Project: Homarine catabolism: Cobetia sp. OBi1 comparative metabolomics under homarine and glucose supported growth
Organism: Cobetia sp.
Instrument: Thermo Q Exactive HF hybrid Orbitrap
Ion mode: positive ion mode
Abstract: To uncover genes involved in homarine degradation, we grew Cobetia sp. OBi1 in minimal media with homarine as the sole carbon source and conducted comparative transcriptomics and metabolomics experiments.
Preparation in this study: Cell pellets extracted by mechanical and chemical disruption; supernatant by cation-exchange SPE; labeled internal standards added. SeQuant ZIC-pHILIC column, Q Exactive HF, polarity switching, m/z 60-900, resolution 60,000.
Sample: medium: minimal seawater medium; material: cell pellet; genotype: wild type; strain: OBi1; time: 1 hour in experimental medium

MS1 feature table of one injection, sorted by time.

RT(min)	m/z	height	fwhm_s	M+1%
5.81	291.272	1.1e4	71	-
5.83	183.074	1.8e4	31	-
5.83	339.921	1.8e4	39	-
5.83	136.076	1.7e4	26	-
5.84	140.107	2.7e4	75	-
5.84	68.050	1.3e4	15	-
5.86	166.059	1.8e4	11	-
5.87	170.118	2.7e4	127	-
5.87	113.035	2.7e4	27	-
5.87	127.087	2.4e4	79	-
5.87	160.133	1.8e4	21	-
5.87	384.359	1.3e4	8	-
5.89	73.077	8.2e4	11	-
5.89	112.087	6.5e4	4	-
5.89	144.066	2.9e4	57	-
5.89	151.097	1.6e4	63	-
5.89	539.022	1.0e4	6	-
5.91	193.134	1.3e4	85	-
5.92	195.027	6.9e4	29	-
5.92	267.059	3.3e4	31	-
5.92	245.077	1.4e4	17	-
5.92	136.022	1.4e4	54	-
5.92	305.015	1.2e4	7	-
5.92	473.265	1.1e4	5	-
5.92	318.191	1.1e4	32	-
5.92	63.064	9.5e3	17	-
5.94	244.191	1.3e4	42	-
5.94	511.128	1.0e4	17	-
5.94	100.040	9.1e3	28	-
5.94	400.244	8.7e3	24	-
5.94	139.095	8.7e3	27	-
5.94	783.090	8.1e3	12	-
5.95	197.123	1.4e4	16	-
5.95	123.100	1.1e4	28	-
5.95	429.016	9.2e3	31	-
5.97	128.046	6.9e4	21	-
5.97	127.062	6.8e4	22	-
5.97	315.301	1.9e4	103	-
5.97	288.944	1.3e4	41	-
5.97	156.138	1.1e4	54	-
5.97	469.938	1.0e4	53	-
5.97	95.050	1.0e4	30	-
5.97	237.946	9.3e3	15	-
5.97	156.991	8.7e3	8	-
5.97	149.060	8.5e3	22	-
5.97	475.297	8.2e3	12	-
5.97	251.985	8.0e3	7	-
6.00	140.011	9.8e3	46	-
6.00	326.207	8.8e3	11	-
6.02	187.108	2.9e4	66	-
6.02	195.110	1.9e4	23	-
6.02	234.918	1.1e4	83	-
6.02	128.144	8.9e3	9	-
6.04	196.116	1.8e4	18	-
6.04	185.165	1.6e4	55	-
6.04	493.327	1.2e4	46	-
6.04	340.268	1.1e4	72	-
6.04	199.049	1.0e4	31	-
6.04	90.111	9.9e3	20	-
6.04	474.894	9.6e3	34	-
6.04	218.154	8.3e3	7	-
6.05	123.081	1.7e4	21	-
6.05	85.040	8.6e3	12	-
6.05	100.051	8.0e3	13	-
6.10	526.432	8.3e3	13	-
6.10	140.057	7.8e3	4	-
6.15	115.076	9.2e3	48	-
6.15	113.046	7.6e3	18	-
6.17	244.264	1.9e4	89	-
6.17	234.185	1.0e4	24	-
6.19	207.124	1.8e4	39	-
6.19	332.186	1.2e4	58	-
6.19	126.078	9.4e3	25	-
6.19	384.358	8.7e3	34	-
6.19	174.185	8.2e3	24	-
6.19	82.066	7.8e3	11	-
6.24	482.405	1.0e4	70	-
6.24	360.181	9.7e3	59	-
6.24	384.403	8.9e3	28	-
6.24	140.143	7.6e3	21	-
6.26	204.044	6.8e4	54	13
6.26	147.055	4.2e4	169	-
6.26	297.131	2.3e4	26	-
6.26	313.144	2.3e4	54	-
6.26	447.347	1.3e4	76	-
6.26	279.019	1.2e4	73	-
6.26	171.138	1.0e4	59	-
6.26	168.123	1.0e4	59	-
6.26	90.055	9.6e3	57	-
6.27	721.507	1.0e4	28	-
6.29	362.217	8.0e3	16	-
6.31	123.081	1.4e4	8	-
6.31	313.176	1.3e4	81	-
6.32	415.212	1.2e4	80	-
6.32	194.997	8.4e3	31	-
6.34	262.238	1.5e4	81	-
6.34	107.071	1.1e4	44	-
6.34	177.000	9.0e3	21	-
6.34	318.028	8.6e3	55	-
6.34	475.297	8.1e3	31	-
6.34	205.056	7.7e3	18	-
6.36	168.077	1.0e4	16	-
6.37	175.002	8.7e4	28	-
6.37	113.060	9.6e3	27	-
6.37	98.091	9.3e3	10	-
6.37	239.994	8.9e3	12	-
6.37	130.123	7.9e3	13	-
6.39	409.008	9.7e3	13	-
6.39	336.326	9.6e3	44	-
6.41	116.127	2.0e4	100	-
6.41	178.072	1.5e4	24	-
6.41	169.074	1.5e4	50	-
6.41	188.958	1.5e4	61	-
6.41	104.037	1.4e4	84	-
6.41	198.149	1.2e4	67	-
6.41	387.026	1.1e4	21	-
6.41	231.251	1.1e4	51	-
6.41	239.149	9.0e3	47	-
6.41	213.094	8.4e3	28	-
6.41	140.057	7.8e3	13	-
6.42	224.114	6.8e4	30	-
6.42	198.099	6.2e4	27	-
6.42	119.035	3.4e4	29	-
6.42	154.072	2.5e4	25	-
6.42	225.146	2.4e4	22	-
6.42	339.345	1.5e4	89	-
6.42	310.045	1.1e4	81	-
6.42	272.259	9.5e3	42	-
6.42	211.108	9.4e3	29	-
6.42	443.031	7.9e3	12	-
6.44	200.054	4.4e4	25	-
6.44	181.010	2.7e4	23	-
6.44	183.101	2.5e4	28	-
6.44	288.253	1.2e4	66	-
6.44	160.062	9.9e3	21	-
6.44	132.965	9.0e3	31	-
6.46	186.185	7.6e3	5	-
6.47	295.066	7.9e4	17	-
6.47	195.099	4.4e4	26	-
6.47	123.081	1.5e4	21	-
6.47	139.046	1.2e4	21	-
6.47	135.102	9.6e3	21	-
6.47	136.630	8.4e3	19	-
6.47	209.013	8.3e3	34	-
6.49	210.135	5.8e4	25	-
6.49	132.121	1.4e4	56	-
6.49	101.079	1.1e4	65	-
6.49	429.016	1.0e4	7	-
6.49	371.327	8.2e3	11	-
6.49	241.059	8.0e3	9	-
6.50	240.142	2.4e4	87	-
6.50	94.040	2.2e4	41	-
6.50	107.046	1.0e4	79	-
6.50	400.244	7.6e3	10	-
6.52	217.118	1.7e4	50	-
6.52	142.086	1.2e4	36	-
6.52	160.025	1.2e4	22	-
6.52	210.058	8.6e3	11	-
6.52	234.185	8.3e3	5	-
6.52	218.212	8.1e3	30	-
6.54	128.082	1.6e4	83	-
6.54	307.151	1.1e4	23	-
6.54	536.166	9.4e3	46	-
6.54	188.128	9.3e3	53	-
6.54	100.040	8.0e3	6	-
6.57	85.040	1.0e4	29	-
6.57	172.097	1.0e4	13	-
6.57	428.276	8.7e3	29	-
6.57	122.060	8.6e3	10	-
6.59	364.137	6.5e4	17	15
6.59	268.141	2.6e4	17	-
6.59	357.098	1.4e4	84	-
6.59	154.123	9.9e3	30	-
6.60	142.098	1.1e4	54	-
6.60	126.103	9.8e3	64	-
6.60	164.136	9.2e3	34	-
6.64	226.211	1.4e4	66	-
6.64	100.051	8.7e3	11	-
6.64	136.112	8.4e3	15	-
6.64	123.100	8.4e3	14	-
6.64	164.092	8.0e3	10	-
6.64	199.049	7.8e3	9	-
6.65	113.048	2.3e4	10	-
6.65	181.015	1.4e4	24	-
6.65	382.082	1.2e4	23	-
6.65	117.066	9.0e3	48	-
6.72	113.048	2.8e4	5	-
6.74	286.151	4.7e4	20	-
6.74	67.042	8.9e3	26	-
6.75	123.081	1.3e4	9	-
6.75	94.046	8.0e3	25	-
6.77	266.054	1.1e4	20	-
6.79	250.080	7.3e4	21	11
6.79	115.042	2.2e4	22	-
6.79	244.191	8.2e3	20	-
6.81	261.121	3.4e4	124	-
6.81	109.076	1.9e4	112	-
6.81	144.102	1.5e4	31	-
6.81	209.013	8.8e3	23	-
6.81	388.212	7.9e3	22	-
